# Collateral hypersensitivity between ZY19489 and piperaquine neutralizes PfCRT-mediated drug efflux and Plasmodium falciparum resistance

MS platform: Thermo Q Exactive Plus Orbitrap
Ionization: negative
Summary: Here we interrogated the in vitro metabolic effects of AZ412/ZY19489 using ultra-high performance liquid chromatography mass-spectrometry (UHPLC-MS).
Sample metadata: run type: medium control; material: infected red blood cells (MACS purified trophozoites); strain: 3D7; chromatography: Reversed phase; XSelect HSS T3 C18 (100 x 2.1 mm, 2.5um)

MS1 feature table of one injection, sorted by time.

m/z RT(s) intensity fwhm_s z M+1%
551.411 1248 1.1e5 9 - -
264.198 1248 1.8e5 14 - -
379.298 1248 1.3e5 18 - -
439.283 1248 1.2e5 6 - -
537.427 1248 7.3e4 11 - -
527.444 1248 5.9e4 21 - -
353.202 1249 2.3e5 5 - -
466.366 1249 1.7e5 5 1 26
309.219 1249 1.3e5 5 - -
516.444 1249 1.2e5 9 - -
466.338 1249 1.1e5 6 - -
382.298 1249 1.1e5 7 - -
542.455 1249 1.0e5 64 - -
401.282 1249 8.1e4 25 - -
345.196 1249 7.6e4 6 - -
389.246 1249 6.8e4 5 - -
449.316 1249 6.7e4 21 - -
491.400 1249 6.7e4 6 - -
496.293 1249 6.7e4 5 - -
428.351 1249 6.6e4 13 - -
371.257 1249 5.9e4 5 - -
454.355 1250 1.9e5 11 1 28
293.188 1250 1.3e5 5 - -
471.301 1250 1.0e5 17 - -
430.311 1250 9.2e4 11 - -
460.304 1250 7.8e4 16 - -
442.322 1250 6.7e4 6 - -
596.575 1250 5.0e5 6 1 39
421.382 1250 2.2e5 15 - -
413.376 1251 3.4e5 9 1 25
439.319 1251 3.3e5 21 1 27
430.330 1251 1.5e5 19 - -
554.528 1251 1.5e5 6 - -
415.275 1251 1.3e5 10 - -
404.301 1251 1.0e5 9 - -
658.593 1251 9.6e4 6 - -
447.309 1251 8.6e4 11 - -
475.394 1251 7.5e4 9 - -
281.196 1251 6.1e4 8 - -
485.280 1251 5.4e5 5 1 28
440.259 1251 4.8e5 6 1 25
455.351 1251 2.8e5 14 1 26
258.208 1251 2.7e5 5 - -
380.282 1251 1.5e5 8 - -
410.212 1251 1.5e5 5 - -
449.353 1251 1.3e5 15 - -
267.234 1251 9.2e4 9 - -
479.351 1251 7.7e4 46 - -
461.298 1251 7.4e4 24 - -
499.296 1251 6.0e4 19 - -
476.321 1252 1.3e5 5 - -
319.229 1252 1.3e5 7 - -
467.280 1252 9.4e4 5 - -
364.287 1252 9.2e4 9 - -
446.317 1252 8.5e4 9 - -
363.244 1252 8.0e4 11 - -
356.238 1252 7.7e4 6 - -
412.300 1252 6.2e4 5 - -
251.250 1252 6.0e4 4 - -
433.310 1253 5.7e5 5 1 22
345.277 1253 5.1e5 6 1 21
376.323 1253 4.9e5 6 1 26
475.263 1253 3.7e5 5 1 26
477.318 1253 2.1e5 5 - -
428.259 1253 1.8e5 5 1 21
432.314 1253 1.2e5 5 - -
357.314 1253 9.4e4 8 - -
510.418 1253 8.1e4 6 - -
435.325 1253 7.7e4 64 - -
437.259 1253 7.3e4 13 - -
392.246 1253 4.1e5 6 1 22
403.298 1253 4.1e5 9 - -
413.340 1253 3.0e5 7 1 25
283.229 1253 1.2e5 7 - -
528.476 1253 1.0e5 19 - -
474.348 1253 7.3e4 19 - -
334.240 1254 5.5e5 5 1 22
389.296 1254 2.8e5 5 1 19
444.346 1254 1.2e5 8 - -
419.270 1254 9.0e4 14 - -
368.201 1254 9.0e4 6 - -
481.284 1254 6.4e4 17 - -
504.432 1254 5.9e4 6 - -
421.309 1254 5.8e5 6 1 27
359.257 1254 4.7e5 5 1 16
457.286 1254 2.5e5 22 1 26
360.220 1254 1.9e5 9 1 24
397.228 1254 1.3e5 5 - -
416.303 1254 6.2e4 6 - -
443.306 1255 3.7e5 11 1 29
407.329 1255 3.2e5 8 1 24
269.213 1255 2.5e5 5 1 20
418.371 1255 1.3e5 6 - -
510.429 1255 9.3e4 7 - -
421.228 1255 8.9e4 5 - -
255.197 1255 8.4e4 5 - -
610.591 1255 7.3e4 12 - -
519.346 1255 5.8e4 78 - -
404.270 1256 5.5e5 6 1 24
464.303 1256 4.2e5 11 1 27
474.264 1256 3.4e5 6 - -
469.330 1256 1.9e5 25 1 26
402.267 1256 1.3e5 8 - -
438.288 1256 1.1e5 31 - -
447.301 1256 8.1e4 51 - -
456.346 1256 8.1e4 11 - -
536.409 1256 7.5e4 33 - -
387.296 1256 6.0e4 5 - -
367.298 1256 4.4e5 5 1 23
390.249 1256 2.0e5 5 - -
346.242 1256 1.7e5 5 - -
467.387 1256 1.2e5 10 - -
476.261 1256 9.1e4 6 - -
688.495 1256 8.6e4 71 - -
503.351 1256 7.3e4 32 - -
339.303 1256 7.1e4 6 - -
413.276 1256 5.9e4 4 - -
366.228 1256 5.9e4 3 - -
447.337 1257 4.3e5 7 1 27
409.345 1257 1.1e5 8 - -
389.253 1257 1.1e5 4 - -
380.213 1257 5.9e4 3 - -
336.219 1257 1.4e5 6 - -
472.385 1257 1.1e5 6 - -
469.439 1257 7.9e4 11 - -
275.166 1258 2.2e5 6 1 20
353.319 1258 1.1e5 7 - -
495.301 1258 7.5e4 13 - -
441.254 1258 7.4e4 9 - -
310.240 1258 5.9e4 5 - -
429.335 1259 6.2e5 5 1 25
405.291 1259 3.0e5 6 - -
357.277 1259 2.9e5 6 1 22
482.361 1259 2.4e5 6 1 24
458.317 1259 2.4e5 9 1 19
342.266 1259 1.9e5 8 - -
362.272 1259 1.3e5 7 - -
324.256 1259 1.2e5 8 - -
861.553 1259 1.0e5 43 - -
263.214 1259 9.6e4 5 - -
407.288 1259 8.9e4 6 - -
359.249 1259 8.3e4 10 - -
410.366 1259 6.9e4 5 - -
330.209 1259 6.7e4 6 - -
446.325 1259 6.0e4 6 - -
457.358 1259 2.8e5 7 1 30
433.358 1259 2.3e5 7 1 28
250.146 1259 2.0e5 5 - -
305.213 1259 1.5e5 10 - -
403.334 1259 1.5e5 5 - -
347.235 1259 8.3e4 7 - -
416.313 1260 3.4e5 6 1 26
424.345 1260 1.4e5 7 - -
326.271 1260 1.0e5 9 - -
550.461 1260 7.4e4 8 - -
528.359 1260 7.1e4 18 - -
422.385 1260 6.4e4 14 - -
296.224 1260 6.4e5 5 1 21
391.257 1260 1.4e5 7 - -
488.328 1260 7.7e4 6 - -
390.262 1260 6.4e4 6 - -
459.265 1260 6.2e4 5 - -
509.316 1260 5.8e4 55 - -
336.256 1261 2.2e5 6 1 21
430.283 1261 1.2e5 7 - -
313.240 1261 1.0e5 9 - -
492.382 1261 6.4e4 9 - -
278.177 1261 5.8e4 15 - -
271.229 1261 1.5e5 5 - -
323.191 1261 1.4e5 5 - -
417.291 1261 1.1e5 12 - -
410.256 1261 9.0e4 7 - -
369.314 1261 8.9e4 7 - -
459.338 1262 2.6e5 5 1 27
406.238 1262 1.8e5 5 - -
330.222 1262 1.4e5 8 - -
429.291 1262 1.4e5 9 - -
370.261 1262 1.2e5 6 - -
333.208 1262 9.4e4 8 - -
365.243 1262 7.7e4 4 - -
457.336 1262 7.4e4 8 - -
420.302 1262 7.2e4 7 - -
440.315 1262 6.1e4 4 - -
376.264 1263 6.2e5 5 1 20
483.382 1263 4.4e5 7 1 30
512.445 1263 2.8e5 10 1 33
345.258 1263 2.5e5 5 1 26
429.371 1263 1.9e5 6 1 25
319.217 1263 1.6e5 7 - -
517.366 1263 1.3e5 7 - -
379.229 1263 7.8e4 5 - -
385.228 1263 7.4e4 5 - -
262.182 1263 1.6e5 7 - -
257.213 1263 7.9e4 11 - -
437.281 1263 7.4e4 8 - -
552.476 1263 6.6e4 12 - -
389.265 1263 6.4e4 5 - -
475.332 1264 2.4e5 6 1 26
499.377 1264 2.2e5 7 1 28
393.254 1264 7.8e4 9 - -
